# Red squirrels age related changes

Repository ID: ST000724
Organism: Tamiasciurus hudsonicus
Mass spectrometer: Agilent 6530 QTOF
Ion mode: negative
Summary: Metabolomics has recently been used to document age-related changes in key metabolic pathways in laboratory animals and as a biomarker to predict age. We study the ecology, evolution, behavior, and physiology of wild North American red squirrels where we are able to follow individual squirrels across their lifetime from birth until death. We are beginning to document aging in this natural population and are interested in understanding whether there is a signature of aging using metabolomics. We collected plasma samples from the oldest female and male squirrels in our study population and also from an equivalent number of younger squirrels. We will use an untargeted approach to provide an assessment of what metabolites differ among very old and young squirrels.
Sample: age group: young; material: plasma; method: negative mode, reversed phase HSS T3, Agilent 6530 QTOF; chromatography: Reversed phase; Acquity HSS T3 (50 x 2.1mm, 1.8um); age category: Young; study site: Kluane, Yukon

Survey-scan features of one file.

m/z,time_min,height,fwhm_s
325.185,22.96,5.1e3,5
605.376,22.96,4.5e3,5
446.086,22.96,3.6e3,3
128.950,22.96,3.4e3,11
179.056,22.96,3.3e3,5
117.928,22.96,3.2e3,3
441.250,22.96,3.1e3,5
727.609,22.96,3.0e3,3
994.717,22.96,2.9e3,4
684.420,22.96,2.8e3,4
411.345,22.96,2.6e3,3
217.032,22.96,2.5e3,3
841.625,22.96,2.2e3,3
685.419,22.96,2.2e3,4
930.696,22.96,2.2e3,2
758.457,22.96,2.1e3,6
195.853,22.96,2.1e3,3
804.608,22.96,2.1e3,3
688.456,22.96,2.1e3,4
676.461,22.96,2.0e3,6
686.420,22.96,1.9e3,4
899.679,22.96,1.9e3,3
110.977,22.96,1.9e3,5
478.333,22.96,1.8e3,4
656.408,22.96,1.8e3,6
599.171,22.96,1.6e3,2
457.234,22.96,1.6e3,4
593.474,22.96,1.4e3,3
585.160,22.96,1.4e3,2
665.431,22.97,7.7e3,6
131.944,22.97,7.0e3,28
426.172,22.97,5.6e3,7
663.428,22.97,5.5e3,4
969.667,22.97,3.4e3,4
502.174,22.97,2.8e3,4
471.344,22.97,2.6e3,4
810.432,22.97,1.8e3,4
967.675,22.97,1.4e3,2
160.843,22.97,1.3e3,3
418.147,22.97,1.3e3,3
385.259,22.97,1.3e3,3
508.341,22.98,3.6e3,3
748.450,22.98,3.5e3,6
153.868,22.98,3.4e3,4
752.407,22.98,3.3e3,4
645.442,22.98,3.0e3,4
416.144,22.98,2.8e3,4
657.402,22.98,2.5e3,6
131.045,22.98,2.0e3,6
950.674,22.98,1.4e3,5
506.135,22.98,1.4e3,4
197.806,22.98,1.3e3,3
411.203,22.99,4.3e3,5
435.184,22.99,2.8e3,6
508.125,22.99,1.4e3,4
586.365,23.00,3.4e3,3
710.462,23.00,3.2e3,4
399.250,23.00,3.0e3,2
696.443,23.00,2.4e3,3
408.191,23.00,1.7e3,5
703.479,23.00,1.3e3,2
531.345,23.01,4.3e3,4
495.368,23.01,3.5e3,4
475.184,23.01,1.7e3,7
396.195,23.01,1.7e3,4
634.428,23.01,1.5e3,4
410.179,23.01,5.2e3,8
419.153,23.02,6.0e3,2
393.290,23.02,4.2e3,6
479.194,23.02,2.7e3,5
534.356,23.03,1.3e3,3
678.453,23.04,5.1e3,4
622.412,23.04,3.7e3,4
442.204,23.05,8.3e3,3
615.538,23.05,6.4e3,3
666.453,23.05,5.0e3,2
398.178,23.05,3.3e3,4
641.441,23.05,2.2e3,3
432.176,23.05,2.1e3,3
623.426,23.05,1.8e3,4
643.418,23.05,1.8e3,3
369.175,23.06,6.0e3,3
834.548,23.06,4.6e3,6
315.254,23.06,4.2e3,3
405.222,23.06,3.4e3,4
388.148,23.06,3.3e3,3
467.200,23.06,1.5e3,3
390.148,23.06,1.5e3,3
668.455,23.06,1.4e3,2
397.124,23.06,1.3e3,3
704.470,23.06,4.4e3,3
423.220,23.06,2.5e3,5
353.272,23.06,1.5e3,3
599.502,23.06,1.5e3,2
653.555,23.07,5.0e3,3
343.241,23.07,4.0e3,4
365.223,23.07,3.1e3,3
426.164,23.07,2.9e3,3
408.191,23.07,2.3e3,2
717.466,23.07,2.1e3,4
480.219,23.08,9.5e3,4
455.197,23.08,7.6e3,3
445.173,23.08,4.5e3,2
447.164,23.08,3.3e3,5
436.191,23.08,3.3e3,4
742.483,23.08,3.2e3,3
457.199,23.08,3.0e3,3
494.197,23.08,2.2e3,4
437.200,23.08,1.9e3,4
716.469,23.08,1.8e3,4
470.193,23.08,1.8e3,4
511.225,23.08,1.5e3,4
822.506,23.10,2.3e3,5
499.362,23.10,1.6e3,3
832.535,23.11,1.0e4,5
397.333,23.11,4.9e3,3
900.537,23.11,1.9e3,5
325.272,23.11,1.8e3,3
489.213,23.11,1.7e3,18
138.893,23.11,1.6e3,6
419.316,23.11,1.5e3,4
492.352,23.11,2.7e3,5
860.562,23.11,2.6e3,7
894.593,23.11,1.4e3,5
443.198,23.12,3.8e3,3
607.388,23.12,1.5e3,4
217.952,23.13,7.6e3,9
363.251,23.13,3.4e3,3
445.190,23.13,2.5e3,2
173.959,23.13,2.3e3,6
595.298,23.13,2.3e3,6
425.255,23.13,2.3e3,3
424.196,23.13,2.1e3,4
469.221,23.13,2.0e3,3
395.186,23.13,1.4e3,4
505.211,23.13,1.3e3,5
610.409,23.14,4.9e3,3
192.928,23.14,3.1e3,9
858.549,23.15,6.0e3,5
842.552,23.15,1.5e3,4
129.936,23.16,4.2e3,6
102.947,23.16,2.1e3,16
165.894,23.16,1.9e3,6
327.286,23.16,1.7e3,3
159.947,23.17,1.3e3,7
494.361,23.18,1.5e3,3
119.908,23.19,4.2e3,6
362.944,23.19,1.8e3,10
242.944,23.19,1.7e3,13
164.924,23.19,1.5e3,14
316.942,23.19,1.4e3,10
163.898,23.20,5.6e3,6
491.358,23.20,4.6e3,3
499.378,23.20,2.9e3,2
624.425,23.20,2.2e3,3
451.375,23.20,1.9e3,2
161.045,23.20,1.8e3,4
449.315,23.20,1.8e3,29
197.022,23.20,1.7e3,6
501.390,23.20,1.6e3,3
121.905,23.20,1.5e3,8
407.315,23.20,1.4e3,3
119.036,23.21,8.8e3,4
101.935,23.21,5.4e3,11
744.502,23.21,4.4e3,2
629.553,23.21,3.0e3,2
729.625,23.21,2.8e3,4
481.330,23.21,2.7e3,7
555.213,23.21,1.4e3,7
706.476,23.21,1.3e3,4
397.330,23.21,1.3e3,2
708.463,23.21,9.7e3,4
470.198,23.21,8.3e3,6
411.137,23.21,3.7e3,5
680.496,23.21,3.2e3,3
601.205,23.21,3.0e3,6
458.225,23.21,2.9e3,5
825.468,23.21,1.9e3,6
379.257,23.21,1.3e3,5
840.499,23.21,1.3e3,4
446.190,23.22,1.0e4,5
932.752,23.22,9.7e3,4
487.228,23.22,4.1e3,5
661.435,23.22,3.4e3,6
398.216,23.22,2.5e3,4
946.725,23.22,2.1e3,4
907.727,23.23,8.4e3,3
895.771,23.23,7.0e3,3
567.535,23.23,6.3e3,3
460.171,23.23,5.8e3,4
669.461,23.23,5.1e3,5
725.491,23.23,4.9e3,4
963.754,23.23,4.4e3,3
684.458,23.23,3.4e3,5
719.474,23.23,3.3e3,4
381.194,23.23,3.0e3,3
411.202,23.23,2.4e3,5
688.451,23.23,2.0e3,3
115.920,23.23,2.0e3,8
463.325,23.23,2.0e3,3
691.522,23.23,1.7e3,4
450.184,23.23,1.7e3,3
727.465,23.23,1.4e3,5
438.198,23.23,1.3e3,3
666.455,23.24,6.2e3,3
440.156,23.24,5.7e3,3
597.360,23.24,5.3e3,3
428.190,23.24,4.5e3,4
957.739,23.24,3.9e3,3
400.175,23.24,3.5e3,3
446.104,23.24,3.4e3,2
648.469,23.24,3.2e3,4
889.755,23.24,3.1e3,3
647.477,23.24,2.9e3,3
409.139,23.24,2.8e3,5
437.199,23.24,2.6e3,4
399.193,23.24,2.4e3,2
418.163,23.24,2.3e3,4
649.472,23.24,2.3e3,3
715.469,23.24,2.2e3,4
191.861,23.24,2.1e3,2
477.198,23.24,1.9e3,5
441.258,23.24,1.9e3,7
660.437,23.24,1.8e3,3
193.857,23.24,1.8e3,2
975.715,23.24,1.7e3,3
382.190,23.24,1.5e3,4
737.456,23.24,1.5e3,3
814.458,23.24,1.5e3,3
816.452,23.24,1.4e3,3
718.454,23.24,1.4e3,4
956.719,23.24,1.4e3,6
793.480,23.24,1.3e3,4
433.230,23.25,3.3e3,3
153.869,23.25,1.8e3,5
607.387,23.25,1.5e3,2
305.179,23.25,1.4e3,7
481.211,23.26,2.4e3,6
413.134,23.26,2.4e3,4
499.185,23.26,1.3e3,3
423.166,23.27,4.4e3,4
593.363,23.27,4.1e3,3
818.555,23.27,3.8e3,4
595.343,23.27,2.0e3,3
587.202,23.27,1.8e3,4
431.195,23.28,9.6e3,4
603.391,23.28,3.4e3,3
720.502,23.30,4.4e3,3
536.373,23.31,6.1e3,3
721.499,23.31,4.3e3,4
428.182,23.31,4.3e3,4
692.418,23.31,4.0e3,4
513.242,23.31,2.0e3,4
454.210,23.31,1.3e3,5
746.516,23.31,8.6e3,3
359.296,23.31,8.5e3,3
409.206,23.31,6.2e3,4
438.209,23.31,5.2e3,4
345.257,23.31,4.9e3,3
614.397,23.31,4.5e3,4
449.181,23.31,4.5e3,4
496.214,23.31,4.2e3,4
367.237,23.31,3.5e3,3
355.286,23.31,3.1e3,3
410.209,23.31,3.0e3,3
702.491,23.31,1.7e3,2
641.550,23.31,1.7e3,2
507.232,23.31,1.6e3,3
711.466,23.31,1.5e3,3
760.406,23.31,1.5e3,4
486.189,23.31,1.4e3,3
430.182,23.31,1.4e3,3
447.184,23.32,6.5e3,4
311.291,23.32,6.5e3,4
472.206,23.32,2.8e3,4
439.224,23.32,2.6e3,4
627.224,23.32,2.3e3,4
642.349,23.32,1.5e3,5
682.388,23.32,1.3e3,4
613.222,23.33,1.8e3,4
863.574,23.34,2.9e3,6
844.570,23.34,2.4e3,4
138.894,23.35,1.6e3,7
650.440,23.36,4.4e3,4
182.900,23.36,1.5e3,7
348.945,23.36,1.3e3,7
860.566,23.36,9.3e3,6
816.540,23.36,3.3e3,8
850.538,23.36,2.0e3,7
852.548,23.36,1.6e3,4
928.553,23.37,1.8e3,7
355.321,23.39,1.9e3,2
589.444,23.39,1.6e3,4
164.921,23.39,1.5e3,3
255.232,23.40,2.0e3,36
817.543,23.41,1.8e3,8
763.560,23.42,2.5e3,4
910.565,23.43,2.5e3,5
920.593,23.43,2.0e3,4
470.234,23.44,4.6e3,3
335.296,23.44,3.9e3,3
842.553,23.44,2.4e3,8
445.211,23.44,2.3e3,3
426.207,23.44,1.4e3,4
365.267,23.44,1.4e3,3
484.217,23.44,1.3e3,3
385.311,23.45,3.4e3,3
605.406,23.45,2.9e3,4
524.301,23.45,2.0e3,6
573.381,23.45,1.9e3,3
456.224,23.45,1.6e3,3
423.347,23.45,1.4e3,4
433.236,23.46,5.1e3,27
132.941,23.46,1.8e3,22
583.376,23.47,4.6e3,3
593.406,23.47,4.3e3,3
705.518,23.47,2.1e3,4
561.382,23.47,2.0e3,3
740.493,23.48,2.5e3,3
705.523,23.48,2.2e3,5
591.277,23.49,1.5e3,3
129.936,23.50,4.4e3,18
495.304,23.50,1.4e3,4
716.487,23.51,6.8e3,4
638.440,23.51,2.7e3,5
663.275,23.52,1.7e3,25
323.293,23.52,1.7e3,5
687.276,23.53,2.1e3,27
136.893,23.54,4.6e3,30
102.948,23.54,2.8e3,12
138.894,23.54,2.6e3,23
348.946,23.54,1.7e3,2
609.393,23.55,1.9e3,4
355.321,23.56,2.2e3,3
607.391,23.56,2.4e3,3
758.539,23.56,2.1e3,8
194.924,23.56,1.7e3,23
599.355,23.56,1.5e3,3
184.899,23.56,1.4e3,22
652.455,23.57,2.6e3,3
748.520,23.57,2.3e3,5
361.311,23.57,2.2e3,4
148.929,23.57,1.5e3,6
731.533,23.58,1.6e3,4
926.580,23.60,2.7e3,4
497.340,23.61,9.6e3,3
934.612,23.61,5.2e3,4
461.363,23.61,4.2e3,4
870.587,23.61,4.2e3,4
462.370,23.61,3.6e3,4
761.546,23.61,2.1e3,5
768.540,23.61,3.4e3,4
778.567,23.61,2.7e3,3
732.560,23.61,2.1e3,3
782.533,23.61,2.0e3,4
381.336,23.61,1.9e3,4
348.948,23.62,1.9e3,3
164.925,23.62,1.5e3,16
836.556,23.63,3.1e3,4
813.659,23.63,2.2e3,4
163.929,23.63,1.5e3,5
904.544,23.63,1.4e3,5
386.238,23.63,1.4e3,4
914.572,23.64,3.2e3,4
692.485,23.65,1.4e3,4
489.212,23.65,1.3e3,13
441.239,23.66,2.0e3,7
476.220,23.66,1.6e3,4
855.507,23.66,1.6e3,4
616.237,23.66,1.4e3,5
449.197,23.66,6.4e3,4
498.230,23.66,5.1e3,4
709.506,23.66,4.5e3,5
787.521,23.66,3.6e3,4
725.522,23.66,3.0e3,3
357.301,23.66,2.9e3,4
411.220,23.66,2.9e3,3
441.232,23.66,2.6e3,3
347.273,23.66,2.6e3,4
439.171,23.66,2.1e3,4
349.268,23.66,1.6e3,3
764.532,23.66,1.5e3,4
379.283,23.67,8.5e3,4
440.223,23.67,4.0e3,5
749.545,23.67,3.8e3,4
474.221,23.67,3.7e3,4
629.239,23.67,3.1e3,4
470.267,23.67,2.7e3,3
447.268,23.67,2.6e3,3
430.196,23.67,2.5e3,4
369.253,23.67,2.2e3,3
515.257,23.67,1.9e3,2
488.202,23.67,1.8e3,5
715.496,23.67,1.5e3,3
740.522,23.67,1.5e3,5
509.240,23.67,1.4e3,4
777.498,23.67,1.4e3,5
453.193,23.67,1.4e3,4
615.237,23.68,2.5e3,4
792.537,23.69,2.2e3,5
